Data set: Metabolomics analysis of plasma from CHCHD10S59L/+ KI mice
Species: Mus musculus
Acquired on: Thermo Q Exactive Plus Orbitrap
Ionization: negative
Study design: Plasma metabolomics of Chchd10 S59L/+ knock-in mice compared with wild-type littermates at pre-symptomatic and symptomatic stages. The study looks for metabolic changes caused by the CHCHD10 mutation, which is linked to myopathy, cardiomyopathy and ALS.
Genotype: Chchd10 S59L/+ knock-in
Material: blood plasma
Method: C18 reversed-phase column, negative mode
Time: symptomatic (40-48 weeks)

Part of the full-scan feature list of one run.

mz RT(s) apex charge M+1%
739.304 44 2.1e5 - -
791.317 44 2.0e5 1 65
453.927 44 6.8e5 - -
758.821 44 5.9e5 - -
799.305 44 2.9e5 - -
816.278 44 2.1e5 - -
782.284 44 2.0e5 - -
684.742 44 1.9e5 - -
670.815 44 1.9e5 - -
690.833 45 1.0e6 1 22
790.769 45 1.0e6 - -
722.828 45 6.9e5 2 46
754.776 45 4.2e5 - -
747.789 45 3.9e5 1 33
589.902 45 3.0e5 1 48
850.816 45 3.0e5 - -
731.317 45 2.6e5 1 53
849.272 45 2.4e5 1 59
555.861 45 2.1e5 - -
749.835 45 1.9e5 - -
806.789 45 1.0e6 1 64
731.815 45 4.9e5 1 26
680.847 45 4.5e5 1 26
765.311 45 3.2e5 - -
867.291 45 2.7e5 - -
754.729 45 2.5e5 - -
859.305 45 2.3e5 2 121
646.854 45 1.8e5 - -
738.802 45 1.0e6 1 54
848.770 45 9.3e5 1 63
780.783 45 8.7e5 1 71
790.815 45 8.6e5 - -
518.817 45 6.3e5 - -
826.810 45 3.6e5 - -
815.278 45 3.2e5 - -
454.928 45 2.9e5 - -
706.855 45 2.6e5 - -
740.303 45 2.1e5 - -
572.831 45 1.8e5 - -
832.796 45 8.8e5 1 46
746.789 45 7.9e5 - -
714.841 45 5.6e5 - -
296.883 45 5.5e5 - -
712.795 45 5.2e5 1 48
84.989 45 2.9e5 - -
763.762 45 2.5e5 - -
662.828 45 2.5e5 - -
705.310 45 2.0e5 - -
798.802 46 1.0e6 1 62
730.815 46 9.4e5 - -
866.790 46 6.9e5 1 48
600.781 46 6.4e5 - -
823.763 46 6.2e5 - -
822.763 46 5.8e5 - -
212.921 46 5.1e5 - -
782.829 46 5.0e5 - -
738.755 46 4.9e5 1 30
830.751 46 4.5e5 1 71
858.802 46 4.3e5 1 65
773.298 46 4.1e5 1 59
755.775 46 4.1e5 - -
532.793 46 4.0e5 - -
752.730 46 3.5e5 - -
674.860 46 3.5e5 - -
689.337 46 3.2e5 - -
757.324 46 2.8e5 - -
678.802 46 2.7e5 - -
823.265 46 2.5e5 1 67
857.260 46 2.4e5 - -
822.718 46 2.4e5 - -
789.271 46 2.4e5 - -
833.298 46 2.3e5 - -
800.305 46 1.8e5 - -
762.763 46 1.7e5 - -
697.324 46 1.7e5 - -
696.821 46 6.1e5 1 63
820.718 46 5.1e5 - -
796.756 46 3.5e5 1 76
841.285 46 3.3e5 1 56
173.104 46 3.1e5 - -
602.779 46 2.8e5 - -
380.844 46 2.2e5 - -
450.830 46 2.1e5 - -
747.291 46 2.1e5 - -
791.774 46 1.8e5 - -
728.770 46 1.7e5 - -
448.832 46 6.2e5 - -
864.744 46 4.8e5 1 71
791.815 46 3.6e5 - -
807.291 46 3.2e5 1 50
241.092 46 2.0e5 - -
766.310 46 1.9e5 - -
749.337 46 1.8e5 - -
708.808 46 1.8e5 - -
222.049 46 2.8e5 - -
695.857 46 1.8e5 - -
595.923 47 2.1e5 - -
663.911 47 1.9e5 - -
132.922 47 4.3e5 - -
391.960 47 4.3e5 - -
375.986 47 4.0e5 - -
240.010 47 3.8e5 - -
715.831 47 3.7e5 - -
323.972 47 3.3e5 - -
668.897 47 3.3e5 - -
475.921 47 3.1e5 - -
459.947 47 3.0e5 - -
527.935 47 2.7e5 - -
116.920 47 2.5e5 - -
443.973 47 2.3e5 - -
407.933 47 2.1e5 - -
620.975 47 2.0e5 - -
335.009 47 2.0e5 - -
543.909 47 1.8e5 - -
568.962 47 6.2e5 - -
307.998 47 6.1e5 - -
199.033 47 5.6e5 - -
699.856 47 5.4e5 - -
652.923 47 5.3e5 - -
615.894 47 5.3e5 - -
156.027 47 5.0e5 - -
485.000 47 4.9e5 - -
720.911 47 3.2e5 - -
552.988 47 3.0e5 - -
704.937 47 2.9e5 - -
783.818 47 2.7e5 - -
292.003 47 2.6e5 - -
380.973 47 2.4e5 - -
804.872 47 2.3e5 - -
579.927 47 2.3e5 - -
788.898 47 2.2e5 - -
144.922 47 2.1e5 - -
851.807 47 2.1e5 - -
595.901 47 2.0e5 - -
647.915 47 1.9e5 - -
239.065 47 1.8e5 - -
511.940 47 1.8e5 - -
663.887 47 1.8e5 - -
772.924 47 1.7e5 - -
187.996 47 1.7e5 - -
364.998 48 9.9e5 1 11
417.012 48 9.0e5 1 11
500.974 48 8.0e5 - -
547.907 48 7.5e5 - -
563.881 48 6.9e5 1 13
631.868 48 5.8e5 1 15
463.945 48 5.6e5 - -
584.935 48 5.5e5 - -
683.882 48 4.3e5 - -
531.933 48 4.2e5 - -
636.950 48 3.7e5 - -
647.843 48 3.7e5 - -
767.844 48 3.2e5 - -
511.867 48 2.4e5 - -
736.885 48 2.3e5 - -
599.920 48 2.0e5 - -
375.965 48 1.8e5 - -
443.952 48 1.8e5 - -
835.831 48 1.8e5 - -
251.032 48 1.6e5 - -
322.014 48 8.6e5 - -
127.050 48 8.0e5 - -
495.893 48 7.4e5 - -
427.906 48 7.4e5 - -
229.023 48 6.5e5 - -
516.947 48 5.8e5 - -
405.975 48 5.7e5 1 38
448.960 48 5.2e5 - -
390.002 48 5.2e5 - -
297.011 48 4.9e5 - -
337.988 48 4.9e5 1 37
359.918 48 3.4e5 - -
579.855 48 3.3e5 - -
541.950 48 2.9e5 - -
557.924 48 2.9e5 1 48
79.956 48 2.6e5 - -
457.989 48 2.6e5 - -
489.937 48 2.5e5 - -
421.949 48 2.5e5 - -
428.034 48 2.5e5 - -
600.909 48 2.3e5 - -
609.939 48 2.2e5 - -
625.912 48 2.1e5 1 62
751.870 48 2.0e5 - -
532.921 48 2.0e5 - -
525.977 48 1.9e5 - -
693.900 48 1.9e5 1 43
667.908 48 1.8e5 - -
641.886 48 1.7e5 1 63
308.033 48 1.6e5 - -
254.026 48 7.3e5 - -
292.059 48 5.7e5 - -
473.963 48 3.8e5 1 46
286.979 48 1.9e5 - -
511.995 48 1.9e5 - -
490.941 48 1.6e5 - -
202.012 48 4.3e5 - -
275.957 48 4.1e5 - -
265.048 48 3.7e5 - -
304.003 48 2.9e5 - -
214.033 48 2.4e5 - -
286.103 48 2.3e5 - -
360.047 48 2.3e5 - -
444.008 48 2.2e5 - -
394.025 48 2.1e5 - -
319.977 48 1.9e5 - -
313.114 48 1.8e5 - -
387.965 48 1.8e5 - -
422.953 48 1.6e5 - -
207.968 49 9.2e5 - -
271.004 49 6.2e5 - -
236.015 49 6.0e5 - -
309.024 49 5.0e5 - -
251.989 49 3.1e5 - -
378.051 49 2.5e5 - -
157.011 49 2.4e5 - -
326.038 49 1.8e5 - -
79.956 49 6.0e5 - -
125.006 49 5.1e5 - -
155.045 49 2.0e5 - -
569.935 49 2.0e5 - -
506.064 49 1.9e5 - -
621.949 49 1.6e5 - -
266.037 49 8.6e5 - -
349.999 49 7.2e5 - -
359.120 49 6.2e5 - -
214.023 49 6.1e5 - -
417.986 49 5.4e5 - -
438.076 49 3.6e5 - -
345.047 49 3.3e5 - -
73.028 49 3.3e5 - -
112.015 49 3.1e5 - -
381.111 49 3.0e5 - -
433.960 49 2.8e5 - -
258.050 49 2.6e5 - -
365.973 49 2.4e5 - -
553.961 49 2.2e5 - -
429.010 49 2.0e5 - -
218.010 49 1.8e5 - -
133.050 49 1.7e5 - -
470.000 49 1.7e5 - -
58.005 50 7.9e5 - -
334.025 50 7.6e5 - -
277.059 50 7.0e5 - -
402.013 50 4.3e5 - -
485.974 50 4.0e5 - -
282.012 50 3.7e5 - -
125.003 50 3.1e5 - -
241.023 50 2.9e5 - -
481.022 50 2.8e5 - -
454.051 50 2.5e5 - -
501.948 50 2.4e5 - -
271.103 50 2.4e5 - -
386.063 50 2.3e5 - -
354.048 50 2.2e5 - -
227.077 50 2.0e5 - -
327.141 50 1.8e5 - -
496.997 50 1.7e5 - -
370.089 50 9.6e5 - -
127.050 50 8.6e5 - -
232.026 50 6.0e5 - -
168.027 50 5.9e5 - -
79.956 50 5.7e5 - -
214.048 50 4.8e5 - -
115.039 50 4.6e5 - -
283.114 50 3.6e5 - -
182.056 50 3.4e5 - -
102.055 50 2.9e5 - -
293.037 50 2.8e5 - -
318.081 50 2.7e5 - -
387.166 50 2.2e5 - -
311.110 50 2.2e5 - -
205.052 50 1.7e5 - -
128.034 50 9.0e5 - -
413.035 50 7.9e5 - -
83.013 50 6.8e5 - -
139.984 50 6.7e5 - -
154.061 50 5.9e5 - -
307.085 50 4.7e5 - -
96.959 50 4.6e5 - -
97.028 50 3.4e5 - -
502.002 50 3.0e5 - -
221.078 50 2.6e5 - -
112.050 50 2.5e5 - -
269.981 50 2.4e5 - -
277.074 50 2.1e5 - -
547.170 50 2.0e5 - -
354.152 50 7.7e5 1 16
410.036 50 4.1e5 - -
126.011 50 3.6e5 - -
151.060 50 3.0e5 - -
108.011 50 3.0e5 - -
268.104 50 3.0e5 - -
74.023 50 2.9e5 - -
72.008 50 2.5e5 - -
268.087 50 2.4e5 - -
375.103 50 2.3e5 - -
323.038 50 2.1e5 - -
177.040 51 9.9e5 - -
339.141 51 6.4e5 - -
184.915 51 5.5e5 - -
376.973 51 4.9e5 - -
250.093 51 4.6e5 - -
308.986 51 4.2e5 - -
361.000 51 3.4e5 - -
441.980 51 2.8e5 - -
99.044 51 2.3e5 - -
182.063 51 2.1e5 - -
517.975 51 2.1e5 - -
145.838 51 1.7e5 - -
261.023 51 9.7e5 - -
293.012 51 8.2e5 - -
99.924 51 6.3e5 - -
263.039 51 3.7e5 - -
288.076 51 2.2e5 - -
312.131 51 2.2e5 - -
160.061 51 1.1e6 - -
114.030 51 1.0e6 - -
189.087 51 7.5e5 - -
107.034 51 5.0e5 - -
97.003 51 3.9e5 - -
147.029 51 3.5e5 - -
414.037 51 2.7e5 - -
414.140 51 2.6e5 - -
301.056 51 2.3e5 - -
200.889 51 2.2e5 - -
159.029 51 2.1e5 - -
180.033 51 2.1e5 - -
285.082 52 8.7e5 - -
480.019 52 6.4e5 - -
350.013 52 6.3e5 - -
240.998 52 4.3e5 - -
307.064 52 3.7e5 - -
316.983 52 3.4e5 - -
414.975 52 3.1e5 - -
389.923 52 2.8e5 - -
301.009 52 2.7e5 - -
291.989 52 2.1e5 - -
353.157 52 2.0e5 - -
239.972 52 2.0e5 - -
289.987 52 8.8e5 - -
280.104 52 8.4e5 - -
99.007 52 8.3e5 - -
334.039 52 6.0e5 - -
389.133 52 3.6e5 - -
357.975 52 3.5e5 - -
182.043 52 3.4e5 - -
321.935 52 3.1e5 - -
495.993 52 2.8e5 - -
418.000 52 2.5e5 - -
470.949 52 2.3e5 - -
190.072 52 2.2e5 - -
332.029 52 2.1e5 - -
567.052 52 2.1e5 - -
104.927 52 2.0e5 - -
331.014 52 1.0e6 - -
309.032 52 9.2e5 - -
169.985 52 7.9e5 - -
244.963 52 4.4e5 - -
373.949 52 3.4e5 - -
279.027 52 3.4e5 - -
418.038 52 3.3e5 - -
163.017 52 3.2e5 - -
145.097 52 3.2e5 - -
303.024 52 3.1e5 - -
399.001 52 2.5e5 - -
103.039 52 2.4e5 - -
118.932 52 2.2e5 - -
111.008 52 2.2e5 - -
207.051 52 1.1e6 1 12
287.050 52 9.6e5 - -
305.961 52 9.1e5 - -
188.104 52 8.9e5 - -
325.006 52 6.1e5 - -
114.055 52 5.7e5 - -
103.919 52 5.5e5 - -
454.975 52 3.7e5 - -
402.063 52 3.2e5 - -
385.967 52 3.2e5 - -
336.142 52 3.1e5 - -
137.033 52 2.9e5 - -
203.017 52 2.8e5 - -
362.962 52 2.7e5 - -
136.006 52 2.6e5 - -
133.013 52 2.5e5 - -
434.013 52 2.3e5 - -
363.010 52 2.2e5 - -
271.949 52 1.9e5 - -
340.980 52 1.8e5 - -
90.932 52 1.7e5 - -
258.085 52 1.6e5 - -
323.979 53 1.0e6 - -
387.115 53 8.6e5 - -
312.094 53 8.3e5 - -
196.072 53 7.4e5 - -
171.946 53 5.8e5 - -
432.993 53 4.9e5 - -
271.067 53 4.4e5 - -
253.948 53 4.2e5 - -
215.991 53 3.9e5 - -
